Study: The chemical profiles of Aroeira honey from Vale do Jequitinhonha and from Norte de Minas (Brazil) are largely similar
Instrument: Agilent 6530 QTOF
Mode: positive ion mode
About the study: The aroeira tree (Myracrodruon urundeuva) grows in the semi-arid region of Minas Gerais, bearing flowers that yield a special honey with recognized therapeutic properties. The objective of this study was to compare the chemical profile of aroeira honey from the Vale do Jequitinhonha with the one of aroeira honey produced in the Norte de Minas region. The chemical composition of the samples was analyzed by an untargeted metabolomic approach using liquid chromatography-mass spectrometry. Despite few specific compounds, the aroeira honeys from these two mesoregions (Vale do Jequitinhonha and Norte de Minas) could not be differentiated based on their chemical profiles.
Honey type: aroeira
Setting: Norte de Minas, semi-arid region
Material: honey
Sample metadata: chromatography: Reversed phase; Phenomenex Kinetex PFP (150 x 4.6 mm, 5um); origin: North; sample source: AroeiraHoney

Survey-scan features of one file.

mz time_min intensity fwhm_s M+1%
309.127 9.19 1.6e3 6 -
377.144 9.19 1.5e3 3 -
543.220 9.19 1.2e3 5 -
456.156 9.19 1.1e3 3 -
130.066 9.19 1.0e3 10 -
439.233 9.20 1.8e3 6 -
447.264 9.20 1.7e3 5 -
123.116 9.20 1.7e3 6 -
119.017 9.20 1.4e3 5 -
250.091 9.20 1.4e3 4 -
600.072 9.20 1.4e3 5 -
241.110 9.20 1.3e3 7 -
533.265 9.20 1.2e3 5 -
305.155 9.20 1.2e3 6 -
195.078 9.20 9.7e2 5 -
111.081 9.21 3.5e3 4 -
597.294 9.21 2.7e3 5 32
309.096 9.21 1.7e3 3 -
105.043 9.21 1.6e3 5 -
124.991 9.21 1.5e3 6 -
199.619 9.21 1.4e3 4 -
256.092 9.21 1.3e3 4 -
465.237 9.21 1.2e3 4 -
139.006 9.21 9.7e2 8 -
271.065 9.21 4.4e3 4 20
261.035 9.21 4.3e3 5 -
227.096 9.21 3.9e3 5 -
105.070 9.21 2.9e3 8 -
263.132 9.21 2.9e3 3 -
383.298 9.21 2.4e3 6 -
543.108 9.21 2.4e3 4 -
182.122 9.21 2.0e3 4 -
579.086 9.21 1.9e3 4 37
223.064 9.21 1.8e3 5 -
577.090 9.21 1.8e3 4 -
267.064 9.21 1.8e3 6 -
581.266 9.21 1.7e3 4 -
457.204 9.21 1.6e3 4 -
120.090 9.21 1.6e3 5 -
227.053 9.21 1.5e3 5 -
623.112 9.21 1.5e3 3 -
365.227 9.21 1.5e3 3 -
307.057 9.21 1.5e3 3 -
547.130 9.21 1.4e3 3 -
443.134 9.21 1.4e3 4 -
192.105 9.21 1.3e3 2 -
409.153 9.21 1.3e3 6 -
421.254 9.21 1.3e3 4 -
542.106 9.21 1.3e3 4 -
123.012 9.21 1.2e3 5 -
212.178 9.21 1.2e3 5 -
196.161 9.21 1.1e3 7 -
216.122 9.21 1.1e3 5 -
142.947 9.21 1.1e3 3 -
212.012 9.21 1.0e3 5 -
415.238 9.22 4.1e3 3 41
253.053 9.22 4.0e3 5 27
243.023 9.22 3.7e3 4 -
431.207 9.22 3.7e3 3 -
541.109 9.22 3.4e3 4 -
143.001 9.22 3.4e3 5 -
225.057 9.22 3.1e3 4 -
571.145 9.22 2.6e3 3 -
111.011 9.22 2.4e3 5 -
393.123 9.22 2.2e3 6 -
119.086 9.22 2.1e3 4 -
401.249 9.22 2.1e3 3 -
221.101 9.22 2.1e3 5 -
291.083 9.22 2.0e3 4 -
149.065 9.22 1.8e3 4 -
430.203 9.22 1.6e3 4 -
321.094 9.22 1.6e3 6 -
245.136 9.22 1.3e3 8 -
151.041 9.22 1.3e3 5 -
601.067 9.22 1.1e3 4 -
588.132 9.22 1.1e3 3 -
621.070 9.22 1.1e3 3 -
201.120 9.22 1.0e3 6 -
108.996 9.22 9.7e2 3 -
289.076 9.23 2.7e3 3 -
290.091 9.23 2.5e3 4 -
399.260 9.23 1.9e3 5 -
125.026 9.23 1.5e3 5 -
599.070 9.23 1.4e3 4 -
573.142 9.23 1.4e3 3 -
231.080 9.23 1.1e3 8 -
345.124 9.23 1.0e3 3 -
541.225 9.24 2.2e3 5 -
237.081 9.24 1.9e3 5 -
308.131 9.24 1.4e3 4 -
323.112 9.24 1.1e3 3 -
371.176 9.25 2.5e3 4 -
261.129 9.25 1.4e3 10 -
194.155 9.25 1.2e3 7 -
598.075 9.25 1.2e3 5 -
134.893 9.25 1.1e3 5 -
318.108 9.26 2.2e3 5 -
345.147 9.26 1.3e3 14 -
353.304 9.26 1.6e3 12 -
186.148 9.26 1.2e3 12 -
